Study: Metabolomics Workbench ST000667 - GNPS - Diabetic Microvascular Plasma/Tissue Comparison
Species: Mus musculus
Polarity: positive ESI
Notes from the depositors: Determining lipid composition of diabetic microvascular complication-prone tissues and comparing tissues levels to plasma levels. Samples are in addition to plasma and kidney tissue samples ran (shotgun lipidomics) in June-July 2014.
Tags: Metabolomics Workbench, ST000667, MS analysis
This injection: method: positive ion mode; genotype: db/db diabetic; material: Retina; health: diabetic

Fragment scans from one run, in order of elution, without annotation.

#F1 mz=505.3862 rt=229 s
505.3815  999
496.8761  795
496.9142  322
362.2247  295
195.0331  260
444.9834  174
133.0893  173
362.9342  157
357.0192  156
89.0602  151

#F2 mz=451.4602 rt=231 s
451.4626  999
348.3156  333
434.4028  103
59.0628  102
434.3876  95
434.4300  86
151.0961  64
123.1202  52
390.1959  36
342.0564  34

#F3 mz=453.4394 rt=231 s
259.0643  999
59.0640  280
239.1487  280
240.1493  203
436.3795  156
392.9300  148
333.1375  102
305.0176  98
217.0159  83
435.3688  78

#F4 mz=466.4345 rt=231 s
466.4326  999
59.0623  338
431.0830  144
195.0452  97
393.1454  69
449.1921  37

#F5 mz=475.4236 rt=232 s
475.4189  999
402.3321  286
251.0492  109
363.1738  96
419.2319  93
336.2993  75
307.1093  69
123.1188  66
402.3620  35
414.2708  29

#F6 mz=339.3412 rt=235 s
158.9989  999
219.0589  575
177.0058  551
279.2390  531
219.0180  530
278.9451  472
279.0901  413
98.9758  397
322.3097  380
217.0002  364

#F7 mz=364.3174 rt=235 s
364.3154  999
329.2526  110
140.0017  36

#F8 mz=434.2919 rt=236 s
434.2932  999
374.2695  745
353.9666  101
399.3213  81
195.0333  75
196.0368  56
417.2388  55
393.3186  53
392.2829  44
329.9323  41

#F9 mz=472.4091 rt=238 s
472.4125  999
59.0643  302
329.9630  149
413.2619  111
411.9518  79
411.9862  64
455.3391  50
412.2770  48
297.0256  40
267.2797  38

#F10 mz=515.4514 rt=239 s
515.4536  999
442.3664  110
59.0633  33
471.1691  24
123.1155  21
123.1249  15
195.0364  12
437.2055  12
376.3212  11
275.2629  9

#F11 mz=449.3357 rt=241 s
59.0631  999
449.3391  994
238.9503  144
389.2495  114
345.0280  83
300.9556  77
326.9003  72
264.8738  58
344.9420  58
256.9636  57

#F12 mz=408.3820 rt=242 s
391.3583  999
408.3806  782
149.0230  662
391.2837  343
167.0346  193
363.3577  105
345.3461  64
113.1374  59
373.3442  58
279.1564  58

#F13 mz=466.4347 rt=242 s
466.4321  999
59.0624  482
449.2248  110

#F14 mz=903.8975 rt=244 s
886.3651  999
887.3689  157
885.3626  107
768.2880  84
808.3186  67
888.3713  43

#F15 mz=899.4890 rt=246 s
891.3732  999
891.3353  160
888.3804  98
890.3829  74

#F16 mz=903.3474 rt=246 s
886.3649  999
885.3633  392
768.2902  116
887.3682  109
808.3207  96
767.2878  62

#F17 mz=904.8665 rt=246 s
887.3706  999
885.3647  137
769.2943  69
886.3668  64
809.3247  54
888.3746  50

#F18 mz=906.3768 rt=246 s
889.3777  999
886.3680  275
887.3693  245
888.3780  157
885.3670  133
771.3063  46
770.2944  42

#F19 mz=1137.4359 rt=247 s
943.4205  999
253.0898  316
1137.4521  258
195.0365  100
1079.3909  41

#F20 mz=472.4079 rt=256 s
352.2611  999
59.0623  491
370.2712  283
351.2588  268
437.3972  208
455.3092  195
369.2636  153
412.2805  137
329.9525  130
412.2996  121

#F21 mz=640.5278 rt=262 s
640.5284  999
623.4963  384
133.0841  87
270.3184  73
89.0585  44
605.5157  35
493.3927  32
493.4836  32
251.0603  23

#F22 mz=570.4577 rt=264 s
570.4568  999
521.1348  239
373.0979  229
371.2252  228
357.0711  157
553.4182  135
217.0127  131
374.2406  104
553.3644  100
237.0802  90

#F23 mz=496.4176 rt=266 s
496.4165  999
283.1736  459
479.3994  179
377.2772  172
133.0839  166
454.2201  122
195.0385  93
436.3105  88
479.3897  73
412.1752  67

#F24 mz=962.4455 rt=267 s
945.4192  999
903.3743  972
962.4498  326
785.3054  107
785.2805  47

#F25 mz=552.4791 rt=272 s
552.4763  999
535.4498  467
214.1948  98
214.1452  49
133.0860  39

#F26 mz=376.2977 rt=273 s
359.3101  999
117.0586  428
341.3002  365
315.9890  234
107.0852  136

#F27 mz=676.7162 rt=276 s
338.3421  999
339.3458  960
321.3153  127
322.3189  117
303.3047  62
304.3087  55

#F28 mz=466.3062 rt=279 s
466.3097  999
371.2374  847
293.1897  578
119.0858  441
431.2489  125
449.4059  88
448.4024  71
271.3287  62
91.0579  60
425.3230  52

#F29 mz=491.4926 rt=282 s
491.4871  999
418.4064  138
362.1996  90
474.3150  86
352.3629  59
123.1230  40
59.0607  30

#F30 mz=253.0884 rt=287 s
195.0367  999
116.9686  671
59.0629  426
253.0898  154
134.9790  51

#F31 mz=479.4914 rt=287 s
479.4909  999
59.0629  215
376.3518  142
462.4308  142
241.1552  136
242.1640  118
58.0663  63
195.0415  61
372.1064  56
358.9422  55

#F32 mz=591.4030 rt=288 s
533.3481  999
591.4028  537
59.0629  130
533.3884  54
427.0145  49

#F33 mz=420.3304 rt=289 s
149.0233  999
403.3804  923
71.0887  432
325.0413  399
85.1026  308
150.0267  274
127.1502  216
275.1695  212
72.0919  204
276.1677  198

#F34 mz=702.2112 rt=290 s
702.2066  999
355.0703  598
371.1007  515
429.0839  481
445.1193  369
341.0194  286
297.0822  112
667.1708  107
267.0004  101
281.0514  100

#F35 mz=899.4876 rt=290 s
695.4991  999
899.4819  752
503.1770  406
503.1929  211
831.4349  190
831.4227  154
781.3255  102
477.2203  80
697.4949  77
385.2883  57

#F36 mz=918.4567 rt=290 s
918.4586  999
503.1863  597
831.4315  259
901.4246  185
521.1970  59
695.5003  36

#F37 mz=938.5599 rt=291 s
938.5488  999
695.5013  579
517.4577  130
695.4799  91
880.5256  68
549.5336  54
515.4724  52
253.0838  36
253.0973  36
59.0688  26

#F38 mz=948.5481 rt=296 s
671.5007  999
695.4970  249
948.5596  204
931.5365  148
518.4729  52
385.2690  43

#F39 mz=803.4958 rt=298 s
803.4988  999
313.2365  186
665.8965  128
428.2417  116
401.2188  111
513.3391  102
673.3798  92
201.1119  88
713.4644  69
655.3657  66

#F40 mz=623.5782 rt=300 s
623.5767  999
371.0593  329
286.2477  221
441.2863  169
59.0684  149
195.0334  112
329.0176  109
59.0626  103
565.0630  96
337.2760  92

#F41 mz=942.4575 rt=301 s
942.4590  999
697.5121  322
612.2055  105
855.4288  68
614.2200  51
385.2775  22
612.1790  20

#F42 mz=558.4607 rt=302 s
558.4617  999
292.1994  101
540.4603  80
218.1357  23
475.3843  23
364.4005  20

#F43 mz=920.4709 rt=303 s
920.4734  999
505.2000  749
833.4338  291
503.1847  62

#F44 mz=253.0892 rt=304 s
195.0360  999
116.9685  779
59.0633  390
253.0877  121
134.9790  60

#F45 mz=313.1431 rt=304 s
149.0223  999
91.0539  688
313.1454  477
205.0854  395
196.1393  98
296.1804  81

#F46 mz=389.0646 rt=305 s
195.0352  999
116.9679  290
371.0526  197
389.0640  59
134.9788  43

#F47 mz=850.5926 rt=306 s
850.5899  999
832.5807  847
184.0722  206
573.4894  47

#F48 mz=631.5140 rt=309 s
376.2577  999
631.5095  310
614.4908  257
358.2456  179
512.4200  128
302.1855  69

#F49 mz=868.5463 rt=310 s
695.4997  999
868.5438  172
851.5172  110

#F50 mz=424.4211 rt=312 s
239.1512  999
407.3371  733
244.0086  179
424.4213  177
89.0609  163
165.0874  111
59.0645  88
167.0343  74
149.0220  53

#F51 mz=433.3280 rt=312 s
433.3284  999
149.0224  502
71.0860  201
85.1028  187
275.1641  166
289.1773  134
238.9947  123
307.1913  114
293.1732  109
195.0368  86

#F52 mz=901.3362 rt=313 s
901.3433  999
624.5101  544
623.4965  336
697.5140  110
876.5677  59
783.2452  50
509.1895  45
884.5179  34
393.1602  28
697.5481  27

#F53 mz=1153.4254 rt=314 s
959.3958  999
723.5311  780
253.0884  427
1153.4169  244
195.0364  101
1095.3904  63

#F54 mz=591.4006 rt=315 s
533.3481  999
59.0634  135
427.0094  49

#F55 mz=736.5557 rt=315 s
678.5047  999
184.0729  263
736.5483  246
551.4920  94

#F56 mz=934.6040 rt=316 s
876.5488  999
934.6126  224
184.0736  91

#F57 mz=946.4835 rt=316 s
946.4896  999
531.2193  773
859.4323  101
859.4598  99
503.1866  42

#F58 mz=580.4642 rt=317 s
446.3990  999
580.4675  759
59.0629  282
418.3996  281
380.3553  203
400.3888  101
520.4964  92
376.3926  78
519.4811  69
400.3676  40

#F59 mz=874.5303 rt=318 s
874.5328  999
815.4582  171
691.4644  167
520.4937  20
723.5558  13
146.9834  10
669.4578  8
519.4827  7

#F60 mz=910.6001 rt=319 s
725.5392  999
724.5345  197
852.5504  145
723.5344  82

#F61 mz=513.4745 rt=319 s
513.4755  999
440.3974  86
455.2256  78
59.0635  42

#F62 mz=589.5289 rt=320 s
589.5269  999
516.4310  121
531.4839  40
395.0714  36
201.0459  26
426.4070  20
123.1179  15
450.3965  14
571.5147  13
59.0616  10

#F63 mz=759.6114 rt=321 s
701.5568  999
184.0726  227
519.4814  148
700.4340  92
700.4571  62

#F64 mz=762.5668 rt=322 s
704.5196  999
184.0732  179
762.5733  150

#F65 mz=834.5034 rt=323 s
834.5035  999
693.4843  880
649.5146  191

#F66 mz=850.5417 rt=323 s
850.5347  999
791.4593  154
832.5738  141
667.4632  131
184.0746  31
693.4727  22
693.5085  13
778.5430  8

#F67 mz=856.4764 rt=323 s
856.4886  999
715.4655  163
813.4388  105
671.5000  44
649.5238  42
207.9964  30
693.4713  21
385.2886  17
671.4761  10
164.0111  8

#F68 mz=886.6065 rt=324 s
701.5385  999
700.5356  165
828.5461  140
699.5302  90

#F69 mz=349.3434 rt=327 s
307.9687  999
307.9903  999
195.0430  994
286.8913  964
286.9308  723
135.1174  662
271.9376  352
331.3416  259
59.0616  219
69.0745  118

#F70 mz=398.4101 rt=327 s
59.0624  999
398.4094  451
381.3668  323
340.3612  305
381.2180  118
380.3354  88
381.3916  59
338.1286  55

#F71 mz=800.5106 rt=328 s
800.5133  999
617.4500  197
741.4451  154
412.0528  40
595.4649  37
411.0391  27
783.4207  13
217.0150  10
606.0906  8

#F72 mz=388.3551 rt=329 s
388.3564  999
259.1967  134
371.3127  133
129.0546  119
284.2991  104
267.2725  83
371.3276  67
101.0615  51
371.2141  50
147.0648  47

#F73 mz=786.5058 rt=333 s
645.4841  999
786.5040  903
601.5167  141

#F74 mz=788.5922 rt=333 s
599.5015  999
771.5091  117
730.5335  81
313.2739  68
647.4898  56

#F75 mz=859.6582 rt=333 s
859.6607  999
184.0737  132
674.5176  93
805.5574  65
623.5071  55
842.5031  45
804.5822  38
625.5010  32
804.5410  27
842.4573  19

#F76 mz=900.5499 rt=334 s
900.5472  999
717.4813  188
841.4724  181
695.4993  14

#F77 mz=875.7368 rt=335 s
854.5597  999
855.5675  994
817.5496  746
184.0760  613
649.5267  222
690.6326  76

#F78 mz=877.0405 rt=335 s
599.5117  999
184.0794  633
599.4884  285
457.1989  83

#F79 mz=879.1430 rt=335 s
184.0736  999
125.0007  58
875.7366  42

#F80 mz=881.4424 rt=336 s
184.0733  999
185.0766  287
696.5054  195
186.0783  170

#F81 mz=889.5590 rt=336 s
878.5626  999
841.4738  137
184.0733  124
717.4805  119
880.5708  107
879.5694  93
881.5683  86
889.5563  75
882.5748  44

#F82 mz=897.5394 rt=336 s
897.5376  999
550.3300  221
879.5733  195
880.5687  190
878.5673  152
881.5734  124
695.4923  61
733.4226  54
184.0721  51
880.6150  30

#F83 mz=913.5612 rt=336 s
913.5604  999
728.5562  762
855.5673  292
726.5479  159
727.5451  129
533.2325  70
727.5726  59
878.5516  56
184.0705  49
725.5458  47

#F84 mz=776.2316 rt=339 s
776.2328  999
355.0694  382
371.0993  360
445.1203  222
429.0864  210
730.5276  155
341.0178  142
741.1962  135
281.0548  126
184.0724  71

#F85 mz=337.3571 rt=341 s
337.3534  999
279.0901  548
59.0639  191
201.0417  153
216.9438  75
98.9757  65
256.9657  59
216.9557  45
174.9256  40
143.1141  37

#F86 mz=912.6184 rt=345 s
854.5680  999
727.5560  249
184.0734  88

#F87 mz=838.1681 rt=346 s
696.5043  999
697.5085  97
695.4998  68

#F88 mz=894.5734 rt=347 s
695.5003  999
836.5187  900
894.5707  893

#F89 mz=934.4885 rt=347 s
874.4669  999
503.1866  336
546.5071  154
934.4801  103
740.5292  81
546.2234  76
545.5033  59
831.4222  47

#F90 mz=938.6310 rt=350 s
880.5781  999
938.6274  182
753.5713  114
184.0736  75

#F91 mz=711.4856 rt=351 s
711.4922  999
517.4711  688
652.5202  84
444.3799  74
528.5199  49
59.0639  43

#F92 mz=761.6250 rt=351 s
703.5720  999
184.0736  290
761.6257  126

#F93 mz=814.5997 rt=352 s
673.5074  999
756.5483  334
672.5034  148
671.5000  67

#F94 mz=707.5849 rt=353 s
184.0739  999
185.0768  293
705.2714  46
125.0007  41

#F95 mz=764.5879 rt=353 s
706.5350  999
184.0739  178
764.5865  155

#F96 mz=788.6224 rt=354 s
647.5015  999
788.6186  184
184.0741  93
730.5352  45

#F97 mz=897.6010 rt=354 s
703.5726  999
897.5992  266
184.0735  192
839.5490  73
698.5198  69

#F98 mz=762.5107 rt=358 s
577.5159  999
762.5139  783
621.4858  539

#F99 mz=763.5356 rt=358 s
578.5211  999
622.4885  485
577.5154  161

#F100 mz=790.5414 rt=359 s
790.5325  999
649.5052  519
605.5391  230
732.5472  221
648.4996  97
184.0736  91
604.5348  54
647.4998  37
